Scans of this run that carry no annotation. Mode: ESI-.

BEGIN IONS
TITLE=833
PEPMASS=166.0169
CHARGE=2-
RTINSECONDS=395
79.9562 65
80.9640 5
106.9798 12
124.0063 3
166.0170 100
END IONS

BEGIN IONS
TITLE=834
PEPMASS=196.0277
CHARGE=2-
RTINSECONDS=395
51.3059 2
58.9322 2
65.5044 2
79.9562 31
80.9640 5
106.9801 7
124.0062 26
151.5537 2
152.0014 14
175.1235 2
196.0279 100
216.1204 4
216.1461 5
END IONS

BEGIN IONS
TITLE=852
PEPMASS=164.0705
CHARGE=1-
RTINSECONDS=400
72.0079 28
147.0442 100
164.0707 68
END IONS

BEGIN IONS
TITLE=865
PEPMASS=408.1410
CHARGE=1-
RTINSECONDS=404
110.0234 12
111.0190 4
147.0445 6
164.0709 48
200.0555 15
212.1210 10
212.1473 16
243.0621 100
END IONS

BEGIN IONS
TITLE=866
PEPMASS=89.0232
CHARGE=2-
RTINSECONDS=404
78.2958 6
89.0232 100
END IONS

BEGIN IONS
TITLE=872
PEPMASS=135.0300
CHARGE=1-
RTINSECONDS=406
65.0134 18
66.0082 5
92.0242 100
135.0301 92
END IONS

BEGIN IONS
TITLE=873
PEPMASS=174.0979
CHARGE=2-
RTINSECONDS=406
75.0116 28
156.0744 100
174.0981 85
END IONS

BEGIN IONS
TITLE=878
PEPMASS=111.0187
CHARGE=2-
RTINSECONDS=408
50.9443 3
51.3041 3
66.2966 4
71.7315 3
72.1237 3
75.0034 3
100.5623 4
111.0190 100
END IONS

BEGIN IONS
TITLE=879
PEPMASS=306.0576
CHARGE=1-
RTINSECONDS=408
61.9871 100
213.3949 6
213.4205 13
END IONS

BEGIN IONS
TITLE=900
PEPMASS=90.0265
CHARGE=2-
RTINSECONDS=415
54.3300 5
59.4239 4
66.1382 4
72.0161 6
74.6228 5
74.9999 5
78.3282 5
88.0110 5
90.0267 100
92.9227 5
101.4568 5
END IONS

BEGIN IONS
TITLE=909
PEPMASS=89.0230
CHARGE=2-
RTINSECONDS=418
71.0126 3
83.4480 1
83.5986 1
84.6940 1
87.0076 3
89.0233 100
100.8821 1
108.8540 1
END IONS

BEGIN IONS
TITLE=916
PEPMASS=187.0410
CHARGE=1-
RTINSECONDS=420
115.0196 37
187.0411 100
END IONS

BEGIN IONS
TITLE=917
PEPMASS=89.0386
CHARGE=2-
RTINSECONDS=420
56.5679 24
62.4145 19
64.8014 20
66.7333 18
71.0126 100
81.9550 23
87.0077 73
100.5524 22
103.8137 24
END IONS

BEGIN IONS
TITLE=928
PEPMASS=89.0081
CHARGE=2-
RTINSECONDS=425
51.3537 19
52.3409 18
54.2048 17
56.5485 18
66.6520 18
67.1860 18
68.7081 18
71.0126 100
84.0186 19
87.0077 64
END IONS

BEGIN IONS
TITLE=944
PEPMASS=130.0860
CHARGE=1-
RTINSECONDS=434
62.6776 4
88.4247 3
115.8486 4
130.0861 100
END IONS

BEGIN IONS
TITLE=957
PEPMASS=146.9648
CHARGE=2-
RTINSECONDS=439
61.9871 100
END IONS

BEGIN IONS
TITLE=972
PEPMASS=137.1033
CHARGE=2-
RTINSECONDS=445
51.7598 6
137.1035 100
END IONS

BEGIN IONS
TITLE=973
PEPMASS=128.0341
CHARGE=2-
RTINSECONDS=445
53.8942 6
58.2760 6
65.9833 7
66.4916 5
115.5011 6
128.0342 100
134.0135 6
END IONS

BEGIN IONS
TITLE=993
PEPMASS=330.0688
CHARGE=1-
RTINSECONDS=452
61.9871 100
213.0353 15
213.0610 9
END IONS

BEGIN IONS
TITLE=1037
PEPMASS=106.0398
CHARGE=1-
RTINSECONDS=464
100.5658 21
106.0400 100
END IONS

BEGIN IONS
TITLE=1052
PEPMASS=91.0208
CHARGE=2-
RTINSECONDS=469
59.9661 12
74.9896 100
75.9612 4
91.0208 6
93.0002 47
END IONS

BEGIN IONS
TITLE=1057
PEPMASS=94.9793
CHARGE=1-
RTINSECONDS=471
76.9688 100
94.9794 27
END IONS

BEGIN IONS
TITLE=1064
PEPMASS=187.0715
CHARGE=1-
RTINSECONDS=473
58.0286 83
107.0076 9
125.0711 95
127.0502 97
128.0344 17
130.1042 8
143.0816 12
145.0609 100
169.0610 45
169.0898 9
187.0719 95
END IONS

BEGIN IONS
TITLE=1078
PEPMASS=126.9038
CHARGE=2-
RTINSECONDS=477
56.7654 1
78.2937 1
101.3232 1
109.8274 1
126.9039 100
END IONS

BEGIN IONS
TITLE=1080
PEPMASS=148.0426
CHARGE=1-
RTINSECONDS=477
52.2947 100
73.1623 99
93.2678 96
END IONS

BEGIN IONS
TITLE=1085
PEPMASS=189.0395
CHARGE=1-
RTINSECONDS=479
68.9970 4
99.0076 18
129.0182 100
174.0163 21
189.0399 33
END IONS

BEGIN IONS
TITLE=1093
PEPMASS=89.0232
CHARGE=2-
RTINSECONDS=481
57.6833 5
71.9237 5
89.0232 100
END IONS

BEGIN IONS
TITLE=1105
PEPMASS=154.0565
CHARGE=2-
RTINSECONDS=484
61.9358 50
78.2922 63
105.0489 51
114.6139 44
154.0576 100
END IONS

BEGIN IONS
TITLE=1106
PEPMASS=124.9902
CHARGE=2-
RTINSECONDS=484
79.9562 90
94.9796 47
106.9797 12
124.9903 100
END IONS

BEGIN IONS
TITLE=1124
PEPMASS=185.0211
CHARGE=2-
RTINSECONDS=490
78.9578 95
110.9841 100
152.9951 6
185.0213 56
END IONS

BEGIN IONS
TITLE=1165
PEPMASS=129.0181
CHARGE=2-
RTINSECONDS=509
51.3088 70
62.6789 61
63.9552 56
67.0176 83
99.1550 68
115.4436 100
117.1484 65
125.9061 56
END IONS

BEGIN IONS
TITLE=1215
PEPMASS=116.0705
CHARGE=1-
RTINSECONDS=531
72.8846 7
84.5101 6
84.9912 7
116.0707 100
END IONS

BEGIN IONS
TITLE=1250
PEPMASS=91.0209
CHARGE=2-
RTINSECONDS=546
59.9663 11
74.9896 100
91.0210 11
93.0002 45
END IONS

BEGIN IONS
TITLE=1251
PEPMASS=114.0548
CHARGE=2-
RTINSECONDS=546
64.0576 4
69.8371 4
78.2949 4
86.8444 4
106.9795 4
114.0549 100
END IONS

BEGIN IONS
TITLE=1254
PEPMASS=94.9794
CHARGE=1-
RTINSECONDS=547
76.9688 100
94.9795 27
END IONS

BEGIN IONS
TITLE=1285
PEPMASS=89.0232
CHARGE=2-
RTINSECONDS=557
50.4710 8
50.8660 9
51.3067 10
54.1992 8
54.4041 7
60.1415 9
62.6796 9
63.0906 10
89.0231 100
END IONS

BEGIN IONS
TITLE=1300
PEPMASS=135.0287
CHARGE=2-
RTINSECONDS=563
59.0124 8
71.0126 7
72.9920 14
75.0075 100
117.0184 8
135.0288 36
END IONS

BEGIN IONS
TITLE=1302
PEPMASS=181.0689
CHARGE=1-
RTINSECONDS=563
63.9561 3
72.0079 11
93.0333 8
94.0367 8
119.0497 5
120.0526 24
137.1826 3
163.0393 4
164.0424 61
181.0694 100
END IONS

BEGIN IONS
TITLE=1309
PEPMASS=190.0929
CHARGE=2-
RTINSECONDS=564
51.3725 3
54.8164 2
75.0075 2
75.0116 12
78.7283 2
99.0534 16
105.4590 2
114.0734 3
115.4456 2
127.0757 22
133.8891 3
134.0320 2
136.9139 2
172.0694 55
190.0932 100
END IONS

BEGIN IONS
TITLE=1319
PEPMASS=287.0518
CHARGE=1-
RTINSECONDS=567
111.0189 100
END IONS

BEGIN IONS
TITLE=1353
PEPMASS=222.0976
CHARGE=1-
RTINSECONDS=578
57.0333 8
59.0126 8
60.9919 100
73.0281 25
83.0127 11
100.0525 7
101.0232 82
130.0494 8
157.1289 9
215.2407 21
215.2670 35
END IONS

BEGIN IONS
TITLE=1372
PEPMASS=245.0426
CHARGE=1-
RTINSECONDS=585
78.9578 81
96.9684 4
152.9948 57
171.0055 18
245.0429 100
END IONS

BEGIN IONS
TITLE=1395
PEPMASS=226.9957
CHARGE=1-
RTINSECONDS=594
57.0333 17
71.0125 23
73.0282 8
83.0125 9
85.0281 28
87.0076 11
93.8974 7
99.0075 100
111.0078 65
112.9869 98
129.0179 46
157.1303 8
173.0083 90
191.0183 12
215.1119 56
226.9953 23
END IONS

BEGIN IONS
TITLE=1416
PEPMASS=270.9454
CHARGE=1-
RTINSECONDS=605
78.9176 100
214.0213 11
END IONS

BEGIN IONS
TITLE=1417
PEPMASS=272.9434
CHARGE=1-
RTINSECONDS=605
80.9156 100
END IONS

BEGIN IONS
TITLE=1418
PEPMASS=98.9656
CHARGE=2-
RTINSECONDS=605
60.9918 37
70.4144 35
71.0123 100
88.3858 40
115.6347 34
117.5538 36
END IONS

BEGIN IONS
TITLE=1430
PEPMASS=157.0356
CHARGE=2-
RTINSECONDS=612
51.1683 5
61.8021 5
71.0240 8
91.6927 5
97.0031 100
114.0298 71
115.0853 5
131.1039 5
140.0093 8
153.8088 5
END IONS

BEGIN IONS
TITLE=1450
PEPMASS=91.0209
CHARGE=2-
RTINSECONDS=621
59.9661 14
74.9895 100
75.9612 8
91.0210 7
93.0001 52
END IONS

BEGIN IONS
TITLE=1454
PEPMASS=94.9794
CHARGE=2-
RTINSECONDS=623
76.9688 100
94.9795 28
END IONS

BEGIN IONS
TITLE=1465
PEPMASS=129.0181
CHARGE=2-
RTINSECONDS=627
59.0358 76
67.0176 86
74.2308 68
82.3872 77
88.3865 100
105.3555 75
110.9642 70
END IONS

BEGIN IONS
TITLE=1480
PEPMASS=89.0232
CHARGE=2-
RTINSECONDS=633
59.0125 10
63.9560 12
69.3863 10
74.2671 10
77.5507 9
78.6389 11
85.3200 10
86.0579 11
89.0231 100
END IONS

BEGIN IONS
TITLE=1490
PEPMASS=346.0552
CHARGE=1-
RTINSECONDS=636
78.9578 100
96.9684 19
134.0461 10
346.0556 75
END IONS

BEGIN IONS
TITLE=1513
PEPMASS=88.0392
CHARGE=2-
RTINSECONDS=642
54.5824 11
59.2321 10
82.1308 11
88.0390 100
94.6915 11
END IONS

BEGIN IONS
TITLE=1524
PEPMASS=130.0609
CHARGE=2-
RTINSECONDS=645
71.0123 5
78.2923 4
84.0442 5
88.0392 100
99.6745 4
99.8857 4
109.0638 5
128.0340 30
END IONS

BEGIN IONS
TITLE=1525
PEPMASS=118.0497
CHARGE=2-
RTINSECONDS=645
56.8432 9
56.8512 9
60.8870 9
63.2847 8
66.8204 9
70.3410 8
72.0079 56
74.0235 100
89.2225 8
103.8525 7
115.1759 8
118.0492 21
135.5254 9
END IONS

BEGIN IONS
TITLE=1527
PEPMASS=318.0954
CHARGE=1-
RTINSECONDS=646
60.9918 16
78.9578 57
96.9685 7
125.0000 9
152.9951 10
171.0054 100
197.0216 20
213.2138 19
213.2402 14
226.0482 4
END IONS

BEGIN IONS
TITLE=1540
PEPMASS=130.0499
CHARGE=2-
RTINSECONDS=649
88.0392 100
128.0341 17
130.0497 32
END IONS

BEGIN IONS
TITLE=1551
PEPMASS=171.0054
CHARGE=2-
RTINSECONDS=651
78.9578 100
96.9684 5
171.0056 18
END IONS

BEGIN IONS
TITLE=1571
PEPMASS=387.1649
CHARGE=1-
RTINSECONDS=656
78.9579 4
88.0392 100
130.0610 90
217.0034 5
242.0795 16
387.1653 18
END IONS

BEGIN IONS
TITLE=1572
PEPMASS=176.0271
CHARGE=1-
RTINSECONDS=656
50.0383 4
59.0127 21
60.0160 10
71.0052 4
71.0127 28
72.0161 16
87.0075 40
88.0108 37
115.0023 55
116.0059 100
176.0275 67
END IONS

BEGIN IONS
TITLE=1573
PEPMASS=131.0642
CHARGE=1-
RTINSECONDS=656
59.2910 17
80.6361 15
88.0392 45
89.0425 100
89.7287 13
123.9162 13
END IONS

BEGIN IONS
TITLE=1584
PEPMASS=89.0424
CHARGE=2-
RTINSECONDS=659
80.3277 10
89.0426 100
92.9880 10
END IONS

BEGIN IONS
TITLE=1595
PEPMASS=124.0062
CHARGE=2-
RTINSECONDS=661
79.9562 100
124.0063 84
END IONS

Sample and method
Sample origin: Mus musculus
MS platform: Thermo Q Exactive HF hybrid Orbitrap
Strain: C57BL/6J
Treatment: vehicle (PBS)
Method: HILIC; SeQuant ZIC-pHILIC (150 x 2.1mm, 5um)
Material: Retina
Health: normal control
Extract: 80% methanol
Time: postnatal day 10
Study: Postnatal hyperglycemia alters amino acid profile in retinas
